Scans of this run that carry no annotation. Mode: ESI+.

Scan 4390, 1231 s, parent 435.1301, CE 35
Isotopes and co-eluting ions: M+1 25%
273.231 100.0
285.169 4.8
297.116 18.3
315.118 18.8
339.182 19.7
369.132 28.3
381.153 14.7
399.150 20.7
417.069 96.9

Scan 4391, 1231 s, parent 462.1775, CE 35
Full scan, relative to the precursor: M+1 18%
147.135 6.4
300.121 100.0
315.158 14.3
444.242 5.2

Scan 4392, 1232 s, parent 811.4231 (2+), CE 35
666.246 12.3
680.265 48.3
680.982 16.8
722.991 15.5
736.843 100.0
737.517 29.1
788.533 18.7
793.660 11.4
801.991 4.1
1065.447 4.9
1066.495 6.9
1164.507 8.3
1165.475 17.3
1166.541 6.0
1221.544 4.6
1222.588 6.0

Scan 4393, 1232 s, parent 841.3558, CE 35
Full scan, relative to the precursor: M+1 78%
464.187 5.9
490.167 5.1
522.185 6.9
603.355 4.1
611.239 4.8
626.218 22.5
629.329 8.0
643.145 5.2
647.217 51.1
652.205 31.4
670.126 9.0
679.248 32.9
684.245 37.7
791.172 17.4
805.207 8.8
809.292 100.0
823.223 13.3

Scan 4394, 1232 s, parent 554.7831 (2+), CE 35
326.226 92.0
392.135 100.0
425.261 52.0
426.243 74.6
489.557 46.4
490.411 41.2
531.679 38.6
533.159 69.2
536.352 77.3
538.548 51.6
539.542 43.1
543.039 90.0
548.311 38.5
632.640 54.3
668.869 46.3
677.091 97.6
690.745 64.7
691.565 60.4

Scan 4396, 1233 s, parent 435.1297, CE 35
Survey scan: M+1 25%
194.946 4.9
255.146 5.8
261.182 4.1
273.115 50.4
279.164 5.3
285.240 7.6
297.120 33.4
315.122 31.5
339.261 26.2
369.161 49.1
381.216 9.6
399.110 22.8
416.651 48.3
417.293 100.0

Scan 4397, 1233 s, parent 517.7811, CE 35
269.168 4.4
396.106 4.7
404.102 4.2
427.089 10.1
427.969 9.1
431.322 25.0
435.869 6.1
436.519 6.5
461.326 4.2
473.256 100.0
474.309 14.7
481.173 4.9
499.217 27.6
500.246 10.7
501.322 7.1
508.572 6.5

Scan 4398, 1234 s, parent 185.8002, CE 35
71.030 27.7
85.913 7.8
116.144 12.0
126.099 13.3
129.132 7.5
130.136 9.7
132.129 4.4
139.162 6.8
139.973 8.3
141.050 34.2
142.078 14.8
144.953 4.3
149.049 7.9
157.172 45.9
167.178 100.0
168.005 32.6
168.899 6.5
170.092 7.4

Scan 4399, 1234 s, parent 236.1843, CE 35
86.061 100.0
87.087 55.0
166.170 10.8

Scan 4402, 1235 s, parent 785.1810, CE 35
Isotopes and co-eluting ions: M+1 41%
331.186 26.2
397.073 54.1
425.018 25.0
501.207 28.7
518.922 84.4
519.545 23.8
536.358 30.7
537.221 41.2
543.065 37.1
561.028 79.9
622.421 24.3
623.439 94.9
627.053 36.2
724.415 100.0
731.058 38.2
749.100 50.3
766.287 52.9
767.122 92.8

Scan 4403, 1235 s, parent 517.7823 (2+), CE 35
283.937 6.2
341.054 5.8
355.140 17.7
356.070 16.8
393.529 5.9
426.258 6.8
427.347 11.3
431.185 13.2
436.144 20.7
436.761 12.0
457.277 12.1
473.214 100.0
474.392 17.8
488.764 9.8
499.129 44.0
500.175 32.8
634.495 7.7
702.352 6.6

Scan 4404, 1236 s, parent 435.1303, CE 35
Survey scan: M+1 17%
154.975 13.4
198.930 8.9
255.298 36.8
273.295 71.2
284.986 9.1
286.691 11.3
305.350 12.7
306.018 8.4
309.172 10.5
315.343 13.4
329.773 8.0
338.177 10.7
345.312 11.9
353.741 8.3
369.262 11.8
399.168 13.5
416.195 100.0
417.106 69.6

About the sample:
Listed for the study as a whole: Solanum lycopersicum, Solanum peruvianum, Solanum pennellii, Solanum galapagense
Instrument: LTQ-FT (Thermo Fisher Scientific)
Run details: tissue: fruit; cultivar: LA1589; organism: Solanum pimpinellifolium
Dataset: Comparison of fruit metabolites among tomato varieties 2
